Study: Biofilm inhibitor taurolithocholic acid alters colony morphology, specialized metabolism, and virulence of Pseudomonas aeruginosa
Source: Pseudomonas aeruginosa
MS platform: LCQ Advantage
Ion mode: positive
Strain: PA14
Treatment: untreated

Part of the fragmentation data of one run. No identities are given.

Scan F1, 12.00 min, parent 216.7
198.6 999
216.9 537
126.7 178
183.7 160
146.7 117
180.9 111
170.5 99
184.8 85
142.7 85
164.7 82
110.2 73
187.6 70
150.7 43
197.3 43

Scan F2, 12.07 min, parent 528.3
519.8 999
414.4 847
474.1 479
449.1 442
510.4 423
475.5 344
512.9 319
474.7 290
434.2 277
452.5 235
505.9 211
461.4 207
500.0 193
389.8 190
528.0 183
509.1 173
483.6 171
518.1 145
482.6 138
441.9 134
516.0 94
451.3 43

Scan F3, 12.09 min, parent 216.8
216.9 999
110.8 521
197.8 315
184.2 235
198.8 158
172.8 131
128.6 129
154.8 69
115.6 65
202.6 48

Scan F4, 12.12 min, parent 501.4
229.8 999
501.1 406
407.9 336
470.4 216
472.5 215
468.4 214
479.0 197
435.0 171
244.8 137
408.8 111
364.7 100
378.8 63
230.8 41

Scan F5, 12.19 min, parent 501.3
229.8 999
407.8 330
366.8 193
290.9 191
492.2 164
471.1 96
435.1 57
413.9 44

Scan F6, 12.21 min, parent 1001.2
1001.3 999
984.2 599
772.1 259
594.2 201
741.2 100
983.2 38

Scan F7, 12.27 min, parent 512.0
503.6 999
467.8 405
421.9 202
430.4 181
489.7 145
512.2 136
431.2 124
454.9 104
455.6 92
477.1 82
338.7 80
407.9 70
260.5 67
244.9 53
504.4 52
446.4 52
505.3 49
383.4 44

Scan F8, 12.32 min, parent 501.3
229.8 999
407.9 222
435.6 183
197.1 167
469.4 149
434.6 114
230.9 109
440.8 106
212.8 98
147.6 84
367.0 48

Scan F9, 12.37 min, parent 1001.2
1001.3 999
984.2 551
594.0 240
772.1 130
741.2 109
364.9 30

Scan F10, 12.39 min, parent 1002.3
1002.3 999
985.2 513
773.1 168
742.2 148
594.1 99
595.1 87
984.4 67
741.1 43
772.1 37

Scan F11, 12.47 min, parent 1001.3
1001.3 999
984.2 586
594.1 210
772.1 169
741.2 132
983.2 31

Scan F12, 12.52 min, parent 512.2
503.7 999
512.1 166
430.4 157
407.9 155
455.3 124
468.3 103
467.6 100
382.0 87
260.7 84
383.7 70
422.1 57
476.6 51
431.3 48
502.1 48
495.0 46
446.2 44

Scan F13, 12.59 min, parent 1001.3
1001.3 999
984.3 679
594.1 259
772.2 231
741.2 159

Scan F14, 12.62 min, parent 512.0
503.7 999
467.8 369
512.1 173
382.2 124
422.5 120
260.8 116
383.6 99
489.8 84
430.1 83
455.0 82
476.3 73
431.0 70
502.9 52
408.9 41

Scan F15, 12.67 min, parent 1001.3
1001.3 999
984.3 643
594.1 233
772.2 187
741.1 138
983.4 44

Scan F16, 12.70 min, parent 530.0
375.9 999
228.9 812
301.9 736
520.5 368
512.1 247
399.0 224
530.0 114
516.0 90
521.2 88
484.0 78
375.3 74
473.7 56
371.1 55
485.2 49
273.6 40

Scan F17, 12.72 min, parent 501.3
229.8 999
501.1 236
479.5 223
435.3 142
466.5 136
230.8 135
484.0 125
325.7 105
335.9 89
482.7 78
440.0 75
211.7 67
276.8 66
407.7 66
430.6 64
183.9 56
212.8 50

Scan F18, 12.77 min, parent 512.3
503.7 999
430.5 158
512.1 154
467.8 146
504.6 100
454.9 95
407.8 72
497.9 67
260.9 58
490.0 53
455.6 45
431.4 42
421.9 41

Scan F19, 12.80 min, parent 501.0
229.9 999
482.6 473
330.0 357
420.6 300
500.7 218
407.6 195
372.3 147
454.6 100
365.0 92
368.8 72
476.8 68
464.9 53
434.8 46

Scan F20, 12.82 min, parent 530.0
375.9 999
228.8 653
301.9 548
520.4 361
398.9 237
512.0 233
521.1 162
463.6 118
529.7 109
244.7 102
521.8 97
475.6 86
370.7 74
485.3 65
401.0 62
450.0 56
373.0 55
473.3 53
274.1 48
505.1 48

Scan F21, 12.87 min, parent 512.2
503.8 999
467.8 355
430.5 157
383.7 132
511.9 120
407.8 95
381.9 93
260.8 71
446.3 71
490.1 64
422.1 63
502.2 59
455.5 55

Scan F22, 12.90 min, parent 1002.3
1002.3 999
985.3 338
595.0 137
773.1 83
742.2 70
594.0 57
741.3 22
984.6 21
577.3 17

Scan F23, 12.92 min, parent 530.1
375.9 999
228.9 422
301.9 404
520.4 229
511.9 158
398.8 126
530.2 110
522.3 72
521.3 62
311.5 59
497.8 54
473.4 54
523.8 53
432.5 44
244.6 42

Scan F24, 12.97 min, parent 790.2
790.2 999
383.0 152
530.0 117
562.0 20
407.9 17
772.3 12

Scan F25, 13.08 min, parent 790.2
790.1 999
383.0 180
530.1 103
562.0 23
772.1 12
407.9 9
627.0 9

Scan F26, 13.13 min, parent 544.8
536.1 999
535.0 623
480.9 490
349.0 351
515.9 276
375.8 181
449.6 143
433.1 135
508.6 73
531.6 47
473.9 46
459.8 45
545.0 41

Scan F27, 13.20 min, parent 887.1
887.2 999
772.1 316
479.9 165
364.8 98
878.4 94
626.9 94
512.0 41
850.2 40
365.9 32
868.7 28
504.8 27
481.0 20
627.9 19
484.0 18
560.6 17
880.9 16
336.6 15
338.0 14

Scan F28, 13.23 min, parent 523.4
523.0 999
425.1 559
336.8 433
466.1 391
410.6 344
409.1 331
514.0 329
515.4 227
502.2 212
463.2 152
254.7 138
477.1 119
311.8 96
435.0 87
396.5 84
344.6 81
474.7 79
297.2 64
514.7 59
495.6 42

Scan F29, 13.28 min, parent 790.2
790.1 999
383.0 157
530.2 106
562.0 20
772.4 16
286.0 11
627.3 7
407.8 7

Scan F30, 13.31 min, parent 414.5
414.1 999
358.2 783
333.9 167
333.0 119
398.4 76
383.1 68
361.1 58
301.8 55
384.3 54
345.4 42
135.7 39
318.7 32
